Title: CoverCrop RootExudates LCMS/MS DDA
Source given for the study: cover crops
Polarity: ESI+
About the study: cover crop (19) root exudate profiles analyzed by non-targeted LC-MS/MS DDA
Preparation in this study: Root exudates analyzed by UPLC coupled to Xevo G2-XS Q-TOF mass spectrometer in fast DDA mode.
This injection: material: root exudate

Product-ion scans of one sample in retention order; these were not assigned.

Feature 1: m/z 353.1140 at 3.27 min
100.1093 19
100.1153 13
105.0730 17
111.0432 20
112.0761 26
112.1096 31
114.0893 44
129.0529 18
140.0704 12
159.0659 34
166.0626 12
175.0627 15
182.1599 50
183.0864 21
189.0728 50
189.0825 17
190.0991 13
205.0650 13
210.1478 49
219.0848 100
235.0823 28
249.0968 53
271.1032 17
279.1025 28
281.1729 20
293.1224 20
323.1251 58
323.1432 15

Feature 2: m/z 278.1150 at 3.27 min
83.0844 2
108.0802 5
112.1097 19
112.1170 22
136.1120 3
145.0790 4
149.0619 3
149.0902 4
150.1001 2
152.0701 3
152.1084 7
161.0460 3
173.0514 3
178.0833 3
178.0898 4
189.1427 4
193.0169 5
196.1044 4
197.1049 6
197.1272 5
201.0460 100
202.1280 4
206.0961 4
207.0508 2
235.1220 3
249.0425 3
260.1688 4
260.2037 3

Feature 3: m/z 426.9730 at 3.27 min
110.0938 29
112.1168 40
114.0903 100
115.0977 34
129.1093 62
141.0451 47
149.0188 73
169.1633 29
189.0935 36
220.9533 53
232.1444 55
241.1513 52
241.1607 56
242.1543 35
246.1189 34
276.1967 67
276.2149 54
286.0762 46
305.1199 68
323.9826 31
352.1444 45
381.1678 31
382.2044 34
382.6585 32
384.1921 30
391.2315 55
409.2590 63
410.2654 32

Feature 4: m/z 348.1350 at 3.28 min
82.0650 10
105.0796 11
107.0738 9
112.1067 15
112.1161 21
115.0943 10
123.0888 13
149.0231 48
149.9803 81
151.1246 10
165.9667 15
165.9747 17
175.9547 25
193.9670 100
203.9480 12
220.0140 10
220.1029 11
249.1258 14
250.1119 13
265.9565 21
266.1009 10
266.1872 15
267.1046 10
267.1374 10
287.1512 64
305.1573 45
319.1940 12
331.1725 30

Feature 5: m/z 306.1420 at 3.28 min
91.0550 8
96.0819 6
101.9911 7
104.0281 9
114.0956 8
131.9680 9
144.0762 6
146.0970 7
148.0822 12
160.0733 13
161.0616 6
164.0705 12
176.1100 6
178.0852 19
181.1271 5
187.0949 6
206.0769 9
206.0867 14
206.0960 12
207.1160 7
218.1593 7
224.0922 100
224.1059 25
225.0934 8
225.1087 9
276.2043 8
288.1471 6
289.1933 13

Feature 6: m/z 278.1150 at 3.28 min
70.0677 2
86.0666 3
112.1139 29
113.0622 4
113.1246 2
114.0951 3
138.0959 2
150.0916 3
152.1079 2
161.0999 2
171.0313 2
179.1188 3
196.0988 7
197.0910 3
197.1067 2
197.1325 6
201.0470 100
202.1291 7
207.1488 2
232.9476 4
248.1671 3
249.0619 3
260.1443 3
261.1677 3

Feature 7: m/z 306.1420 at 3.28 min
106.0462 5
107.0558 4
112.1116 4
115.0111 3
122.1009 4
141.0534 3
147.0894 5
147.9682 5
151.1234 3
160.0744 12
162.0909 3
177.1409 4
178.0918 23
179.0919 4
180.9590 6
188.0691 4
189.0723 6
206.0739 4
206.0865 13
206.0951 4
207.1233 5
224.0932 100
225.0798 6
225.0945 9
225.1042 6
226.1021 4
288.1903 3
289.1552 3

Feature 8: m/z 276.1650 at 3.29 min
56.0494 6
83.0876 14
91.0523 2
107.0454 4
107.0511 9
112.1161 10
115.0985 3
121.0697 5
122.0597 3
137.0620 3
147.0808 90
148.0843 5
148.0930 3
160.0407 12
176.0738 5
176.1069 100
177.1040 4
177.1150 6
177.1496 2
182.1652 5
192.0970 3
194.0853 3
194.1003 5
194.1149 5
194.1234 2
258.1852 26
258.1950 7
259.1893 9

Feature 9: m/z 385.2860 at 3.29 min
100.1151 37
101.1194 7
112.1111 32
114.0906 58
126.0505 8
126.0630 15
128.1102 12
142.1221 62
142.1302 21
159.1584 7
179.1519 8
208.1326 12
209.1665 45
210.1483 13
210.1623 10
227.1717 9
228.1613 100
240.1223 12
241.1969 10
245.1933 9
249.0924 9
269.1894 13
272.2310 11
341.2447 45
350.1548 12
350.2257 8
367.3072 23
370.1267 9

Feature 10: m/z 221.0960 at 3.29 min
77.0464 3
78.0373 8
79.0532 3
81.0722 3
83.0554 3
104.0447 3
106.0574 2
107.0544 3
107.0677 3
117.0783 3
120.0804 4
121.0403 100
121.0775 16
122.0399 4
122.0486 3
122.0642 3
135.0446 3
135.1039 3
139.0485 38
139.0557 27
139.0910 2
140.1069 5
166.0902 3
171.1062 2
176.1459 13
192.0782 2
204.1382 7
209.1104 4

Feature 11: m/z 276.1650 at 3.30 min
56.0505 3
83.0842 7
83.0895 3
106.0420 3
107.0502 9
107.0573 4
112.0919 3
112.1106 3
119.0545 4
121.0643 6
122.0654 4
135.0656 3
145.0262 2
147.0822 82
148.0788 4
148.0858 6
160.0398 6
176.0684 4
176.1074 100
177.1114 9
182.1536 4
182.1617 4
194.0566 3
194.0749 2
194.0841 3
194.1243 5
258.1884 32
259.1912 5

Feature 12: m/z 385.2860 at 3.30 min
100.1130 22
112.1126 18
114.0928 100
115.0981 9
126.0542 16
128.1163 7
142.1237 75
145.1369 7
151.1235 7
159.1530 11
202.1524 7
209.1633 18
210.1466 9
211.1512 11
227.1781 9
228.1592 76
240.1258 17
240.1379 7
245.1898 12
247.0751 8
255.2050 13
258.2187 19
269.1882 9
272.2375 14
341.1654 8
341.2415 40
341.2567 9
367.3078 10

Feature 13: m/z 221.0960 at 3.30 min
78.0329 4
78.0389 4
81.0703 3
95.0593 7
97.0691 3
100.0772 4
112.1133 10
114.0932 3
121.0396 100
121.0490 13
121.0736 4
121.0813 17
121.0932 3
122.0403 3
122.0581 3
128.0663 4
129.0758 3
132.0774 3
139.0520 85
139.0815 3
140.0556 3
142.0695 4
149.1079 4
153.0746 4
165.0730 4
176.1472 9
176.1567 6
204.1393 4

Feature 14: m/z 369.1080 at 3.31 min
98.0990 7
112.1114 43
112.1183 13
114.0921 100
115.0801 11
145.0452 10
154.1280 8
175.0556 19
175.0667 19
189.1389 56
189.1529 12
190.1467 9
205.0660 33
205.0759 25
207.1467 9
226.1385 10
235.0803 80
236.0794 9
240.1328 13
249.0952 9
265.0901 50
270.2098 8
279.1018 13
279.1156 13
295.0998 49
309.1231 17
339.1120 7
339.1260 22

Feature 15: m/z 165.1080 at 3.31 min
55.0527 3
55.0604 3
83.0612 100
83.0852 2
91.0542 8
91.0626 5
92.0550 5
93.0548 4
96.0016 7
97.0136 5
106.0654 4
106.0725 2
107.0743 18
107.0847 3
107.0917 4
109.0122 5
115.0556 3
120.0806 3
121.0858 3
123.0127 5
123.0196 4
124.0275 6
132.0689 4
139.0531 2
139.0614 3
140.0515 2
150.0247 40
150.9922 2

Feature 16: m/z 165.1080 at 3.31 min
55.0585 3
81.0708 3
83.0609 100
83.0864 3
96.0070 4
107.0778 10
120.0710 4
120.0804 4
121.0978 2
123.0114 3
124.0196 3
150.0234 38
151.0277 4

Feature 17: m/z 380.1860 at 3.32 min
266.1848 100
267.1801 2
267.1915 7
380.1818 4

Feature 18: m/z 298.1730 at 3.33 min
83.0851 10
86.0670 4
100.0376 4
100.1133 9
107.0494 4
109.0709 3
112.0830 3
112.1125 88
113.1181 7
114.0903 3
115.0913 3
119.0876 4
121.0634 6
126.9635 3
136.0729 4
197.1072 4
200.0699 7
200.0833 7
201.0762 3
206.1231 3
212.1688 3
225.1688 4
226.1445 100
227.1479 14
238.1342 3
252.1981 3
255.1690 4
263.2025 4

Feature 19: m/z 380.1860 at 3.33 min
266.1843 100
267.1865 13
362.2105 2

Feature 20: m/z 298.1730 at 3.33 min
100.0390 4
100.1135 9
104.0787 3
107.0499 4
109.1012 4
112.1125 100
112.1221 17
113.1161 14
114.0958 8
123.0876 4
137.0591 4
153.1012 4
182.0824 4
198.1512 4
200.0724 9
200.0869 4
207.1499 4
209.0945 4
216.1098 5
216.9734 3
226.1448 63
227.1497 6
255.0689 5
256.1580 4
263.1834 3
263.2173 5
281.0987 4
281.1791 4

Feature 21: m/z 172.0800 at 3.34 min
77.0414 3
89.9377 4
91.0532 10
91.0612 14
103.0474 3
112.9654 3
115.0560 18
116.0629 4
117.0654 3
126.0177 3
127.0547 5
128.0645 7
129.0325 3
129.0708 27
130.0748 6
131.0683 6
142.0634 2
144.0828 4
145.0934 2
152.0587 4
153.0714 3
153.0806 3
154.0603 3
156.0821 45
157.0891 100
158.0942 6
170.0914 6
170.1034 29

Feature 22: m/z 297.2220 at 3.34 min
83.0879 3
85.0475 3
91.0527 3
93.0727 3
100.1123 10
112.1123 100
113.1162 6
114.0899 3
121.0729 4
124.1200 3
142.0915 4
149.0317 3
151.0777 3
154.1591 3
155.0828 3
197.0966 5
198.1523 5
215.1028 5
226.0671 3
226.1449 20
235.2007 4
254.1005 5
255.1274 3
267.1889 3
269.0947 7
276.0364 3
280.1783 4
281.1524 4

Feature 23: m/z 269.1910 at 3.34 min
79.0513 18
95.0917 31
97.0288 17
105.0334 41
107.0867 28
109.1008 76
109.1116 18
112.1113 42
122.0729 16
124.1135 36
125.0946 43
126.0929 35
145.0359 26
149.0951 22
152.1026 34
152.1152 20
153.0914 39
153.1004 20
154.0588 19
163.1254 19
170.1176 100
171.1200 18
179.0845 20
187.1073 23
187.1426 32
187.1560 30
198.0925 16
210.9972 31

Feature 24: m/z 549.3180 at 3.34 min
142.1325 9
213.0941 7
219.1531 6
270.1304 7
276.2016 11
287.1224 7
292.1669 28
382.0734 7
383.0533 6
391.0822 6
393.2466 29
393.2643 13
394.2490 14
401.0622 6
405.2357 12
405.2497 33
450.2481 12
478.7654 11
485.2089 7
495.2831 6
506.3343 100
507.3318 7
518.3372 14
520.3419 7
531.5048 9
532.2523 8
532.2893 8
533.2516 10

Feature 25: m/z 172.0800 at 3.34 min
72.9392 3
73.0137 2
91.0548 4
95.0238 2
100.1208 3
115.0549 15
116.0486 7
116.0674 7
117.0555 3
118.0635 6
127.0628 5
128.0435 2
128.0680 2
129.0675 6
129.0760 7
130.0650 4
131.0900 2
142.0602 3
145.0889 4
155.0707 5
156.0781 8
156.0881 6
157.0895 100
158.0898 9
169.0909 3
170.0933 8
170.1039 6
172.0788 5

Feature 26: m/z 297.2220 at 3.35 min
83.0628 6
100.1138 10
100.1198 6
107.0487 5
110.1046 5
112.0762 8
112.1136 100
113.1172 15
114.0914 10
121.0150 7
126.1265 22
135.0856 6
149.0203 10
149.0938 6
151.0847 6
153.0698 6
169.0840 8
187.0583 6
207.1584 15
215.1020 17
225.0830 7
225.1629 6
226.1428 14
238.1148 7
238.1357 11
254.0573 6
262.1751 5
280.1051 11

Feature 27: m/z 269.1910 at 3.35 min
77.0400 13
81.0705 12
83.0853 14
93.0683 18
95.0602 12
95.0907 14
98.0961 20
98.1054 19
105.0308 18
105.0371 34
109.1008 100
114.0895 24
123.0829 11
125.0954 17
125.1036 12
134.0994 14
152.1057 54
152.1120 30
153.0945 30
170.1175 64
171.1187 13
177.0600 12
179.0857 14
185.0901 13
187.1516 18
214.1726 14
233.1693 20
269.1925 37

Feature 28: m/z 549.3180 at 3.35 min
157.0931 14
179.0227 15
191.1270 14
197.1386 27
214.1188 17
221.1493 19
275.9765 19
295.0639 24
297.0163 24
304.1250 17
393.2147 22
393.2531 93
405.2451 92
406.2454 38
406.2684 19
413.1610 14
436.3271 20
441.3416 15
466.0493 15
472.1999 23
478.3145 49
500.1546 27
506.3295 100
506.3441 77
507.3374 64
518.3296 57
531.3407 15
532.3784 15

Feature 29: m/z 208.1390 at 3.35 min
55.0561 7
77.0384 6
77.9323 5
79.0563 38
80.0557 6
81.0433 4
81.0479 5
81.0708 81
83.0854 8
84.0853 4
84.9604 100
91.0532 4
98.0969 7
107.0739 5
109.0387 9
109.0466 6
109.0589 10
109.0662 39
109.0779 28
110.0583 4
125.0615 5
126.0906 60
126.0976 19
127.0856 13
135.0958 4
137.0952 6
151.1020 6
161.0809 6

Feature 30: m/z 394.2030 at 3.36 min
95.0893 6
103.0492 5
107.0500 7
112.1157 24
114.0556 4
120.0798 5
154.0593 5
155.1357 4
166.1205 4
178.0741 5
208.0652 5
219.1643 4
228.1201 5
264.1230 5
264.1753 4
266.1831 100
266.2032 7
267.1773 6
267.1860 4
274.1280 4
277.1171 4
278.1753 4
292.1654 4
295.1277 4
304.2345 4
317.0464 4
376.2044 3
377.1650 7

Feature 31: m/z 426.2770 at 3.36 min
83.0847 13
100.1130 100
112.1099 7
114.0951 7
185.0938 7
206.1138 7
213.0876 8
220.1134 5
221.1364 7
222.1253 6
226.0683 5
235.1628 10
240.9805 7
250.1494 5
261.1103 5
274.0012 7
281.1530 11
292.1643 5
307.1148 7
308.1234 5
315.1667 5
316.0217 6
319.6804 7
374.1573 5
391.2382 5
408.2109 10
408.2906 8
409.2637 6

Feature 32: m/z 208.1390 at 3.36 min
55.0603 4
77.0358 5
79.0509 6
79.0580 10
79.0633 6
81.0704 68
82.0743 7
83.0871 8
84.9618 78
93.0618 4
98.0645 9
105.0731 10
109.0386 7
109.0677 100
118.0728 5
121.0897 4
126.0656 5
126.0920 38
127.0859 9
127.0969 5
129.0628 4
134.0958 5
148.0465 5
148.0768 4
149.0760 4
150.0055 4
151.0609 6
166.1021 6

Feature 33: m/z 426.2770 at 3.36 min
83.0883 15
100.1134 100
101.1238 5
112.1126 7
113.1182 5
114.0910 10
116.0730 6
129.0548 5
144.1032 9
144.1093 3
147.0524 4
184.0757 4
190.0821 3
200.1425 5
243.1583 3
281.1940 3
288.1416 3
290.1261 3
292.1609 4
292.1788 3
298.1816 4
310.1690 4
318.0735 6
329.2006 3
344.1797 4
355.2278 4
390.1929 5
391.2591 3

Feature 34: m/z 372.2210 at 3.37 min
69.0707 3
71.0920 3
88.0340 2
103.0369 3
114.0913 100
115.0804 3
115.0948 5
131.1149 4
131.1303 3
145.0641 2
182.1573 2
209.1622 4
210.1565 5
226.1998 2
227.1739 45
228.1617 17
228.1834 5
230.2390 2
231.1113 2
244.2157 3
249.0816 2
272.0979 2

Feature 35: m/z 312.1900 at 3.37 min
83.0880 9
90.0554 8
100.1097 6
112.1110 71
112.1176 61
113.1154 16
114.0901 27
114.0971 14
126.1317 8
131.0572 8
131.1199 11
133.0711 11
134.0925 6
182.1533 6
187.1060 6
214.0856 10
225.1233 5
226.0362 5
231.1041 5
234.1505 6
240.1606 100
240.1718 28
241.1699 12
241.1814 9
253.0740 9
255.1077 5
266.1756 6
283.2018 6

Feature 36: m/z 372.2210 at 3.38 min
96.0812 2
112.1139 9
114.0916 100
115.0915 2
131.1225 6
142.1538 2
177.1089 3
180.1356 2
204.1370 2
206.1357 2
227.1766 50
228.1608 19
228.1710 8
228.1856 3
229.1617 3
244.2018 5
283.1848 3

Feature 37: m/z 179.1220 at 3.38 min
80.0471 4
81.0743 4
83.0533 3
83.0855 5
89.0399 4
91.0548 5
91.0603 7
93.9720 3
97.0772 100
98.0804 2
104.0519 5
106.0645 4
108.0804 3
116.0503 12
118.0566 3
123.0277 4
124.0304 2
128.0641 3
134.1016 3
135.1041 2
136.0204 2
137.0888 2
144.0454 12
161.0677 4
162.0756 3
163.0628 3
164.0723 10
165.0804 5

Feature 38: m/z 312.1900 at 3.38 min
55.0564 7
84.0844 9
86.0614 9
90.0624 5
96.0805 9
96.0877 9
112.0787 13
112.1117 100
112.1190 39
113.1162 11
114.0924 24
114.0995 6
164.1525 5
169.0743 6
172.1302 8
183.1013 6
200.1187 7
202.1388 7
210.1546 6
223.0285 9
227.1461 8
240.1597 93
241.1686 8
248.0316 6
253.1194 11
267.1704 7
294.2017 12
297.1003 8

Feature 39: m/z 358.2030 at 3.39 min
87.0450 7
89.0630 15
99.0453 7
100.1146 20
103.0389 34
103.0472 14
111.0456 9
112.1157 17
113.1199 7
114.0556 76
114.0941 38
115.1012 7
128.0663 9
128.0732 8
131.0731 14
133.0911 23
152.0917 7
168.1348 10
176.1205 8
183.1614 7
196.1352 100
197.1368 17
210.1491 70
231.1783 8
245.1043 7
247.1856 7
259.1125 8
261.1589 11

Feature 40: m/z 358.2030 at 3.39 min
86.0588 10
87.0458 9
89.0597 10
100.1136 19
103.0322 7
103.0399 25
112.1108 7
114.0523 57
114.0600 26
114.0940 14
117.1407 9
126.0524 17
126.0611 14
128.0717 7
128.0765 18
168.1382 14
182.1526 13
195.1449 7
196.1314 100
196.1444 23
210.1478 45
210.1589 9
213.0094 8
213.1638 16
227.1727 12
259.1285 11
295.1998 11
323.1964 9

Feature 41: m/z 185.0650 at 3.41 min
115.0573 14
116.0609 10
127.0541 18
128.0596 38
128.0681 30
129.0681 28
129.0755 13
141.0669 31
141.0774 23
142.0772 40
142.0853 13
143.0772 10
144.0580 16
151.0541 13
152.0624 100
152.0755 13
153.0698 16
157.0658 56
158.0750 7
165.0682 75
165.0762 30
166.0735 14
166.0793 8
167.0866 17
169.0623 30
169.0751 28
170.0737 74
171.0695 13

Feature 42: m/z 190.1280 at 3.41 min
67.0448 6
81.0349 4
81.0463 4
82.0692 4
91.0497 6
94.0682 4
98.0979 3
103.0562 5
105.0697 4
106.0684 4
107.0510 3
107.0913 4
108.0814 100
109.0780 66
116.0495 6
117.0727 5
118.0632 5
120.9968 4
125.0735 3
132.0777 5
145.0432 4
148.0893 5
150.0452 11
150.0540 4
160.1102 4
162.1369 3
163.0571 4
174.0926 5

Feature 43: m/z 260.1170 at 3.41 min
79.0615 3
91.0548 5
96.0779 4
96.0857 5
107.0491 11
111.0436 3
114.0911 100
114.0975 45
115.0972 3
119.0491 39
120.0575 3
120.0809 2
136.0770 4
178.0935 2
179.0934 4
214.1420 9
214.1531 4
214.9749 3
215.1490 4

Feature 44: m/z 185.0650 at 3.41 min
84.9598 5
115.0532 15
127.0533 7
127.0588 13
127.0668 6
128.0647 31
129.0696 19
140.0560 6
141.0701 73
142.0759 54
142.0919 11
144.0570 28
151.0578 14
152.0633 100
153.0660 19
157.0671 39
158.0704 7
165.0713 92
166.0723 14
166.0815 28
167.0705 6
167.0835 7
167.0950 9
169.0554 5
169.0645 34
169.0746 17
170.0728 84
171.0757 7

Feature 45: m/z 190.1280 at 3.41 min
55.0528 8
78.0509 5
81.0470 8
82.0654 4
83.0876 7
91.0539 6
93.0559 8
98.9525 6
101.0430 4
108.0806 100
108.0882 63
109.0778 75
116.0644 3
117.0707 5
118.0681 7
129.0432 3
132.0631 3
133.0560 3
134.1063 4
135.0814 4
144.0624 3
150.0459 15
160.1133 6
161.0679 6
161.1221 3
163.0609 13
175.1273 4
180.2106 4

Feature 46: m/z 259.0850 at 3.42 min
77.0379 4
91.0526 8
91.0580 6
96.0845 3
100.0744 2
107.0489 21
112.1129 3
114.0911 29
119.0504 100
132.0856 3
135.0452 5
136.0753 7
136.0827 4
137.1034 4
139.0722 2
161.0852 2
175.1415 3
178.0650 2
178.0861 14
178.1315 4
185.0900 3
202.1000 2
202.1195 3
214.1449 6
214.1600 6
230.8390 3
244.0903 3
244.1232 3

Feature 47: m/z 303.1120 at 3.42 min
106.0718 23
110.0951 24
112.1119 100
118.0851 95
119.0894 28
137.0860 36
165.0709 27
166.0935 52
169.0226 50
173.0788 37
176.0762 22
178.0006 30
183.0737 22
196.1421 29
204.0945 26
204.1048 24
204.1134 24
204.1440 33
205.0649 28
214.1369 29
217.1021 81
217.1120 23
221.0576 31
221.1284 28
222.1118 53
229.1870 25
245.0997 24
287.1107 52

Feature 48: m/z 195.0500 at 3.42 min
58.0672 5
68.0537 7
84.0877 13
100.9373 12
106.0742 7
113.0375 4
117.0411 4
121.0704 6
123.0884 6
134.0448 5
138.0693 7
141.0697 4
149.1078 4
150.0615 7
151.0574 13
151.1155 7
152.0632 100
153.0661 5
164.0600 6
165.0667 24
165.0766 35
166.0814 11
167.0836 57
176.0623 25
176.0717 6
177.0676 12
177.0785 4
178.0752 13

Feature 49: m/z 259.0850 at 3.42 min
91.0550 15
107.0498 34
111.0448 3
112.1097 3
113.0647 3
114.0911 17
119.0491 100
136.0776 7
136.9345 3
137.0613 3
139.0718 4
177.0642 3
177.1029 3
178.0872 11
178.0975 3
201.1049 2
214.1120 2

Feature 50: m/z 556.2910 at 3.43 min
110.0741 10
112.0446 19
114.0867 12
128.0712 12
173.0948 11
177.1183 17
213.0903 100
213.1006 84
214.1005 23
223.1415 12
230.1232 11
263.1374 11
269.1977 19
286.0589 10
316.1821 20
322.1337 11
331.2393 10
335.2049 12
340.2604 14
361.1124 10
405.7253 14
413.1085 12
425.3243 19
442.2398 13
464.1130 15
502.2442 19
521.3923 17
539.2275 12

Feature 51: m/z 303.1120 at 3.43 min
100.0847 18
110.0948 26
112.1134 24
127.0394 15
139.1426 20
145.0981 16
160.0530 20
165.0968 18
176.0806 17
178.0917 19
182.0558 18
187.1236 18
190.0882 18
191.1585 16
197.8925 15
204.1048 49
204.1349 20
205.1346 15
217.1108 100
218.1111 15
222.0858 24
222.1118 15
223.0151 14
225.1711 20
237.0910 22
245.0962 19
259.1277 23
260.1392 17
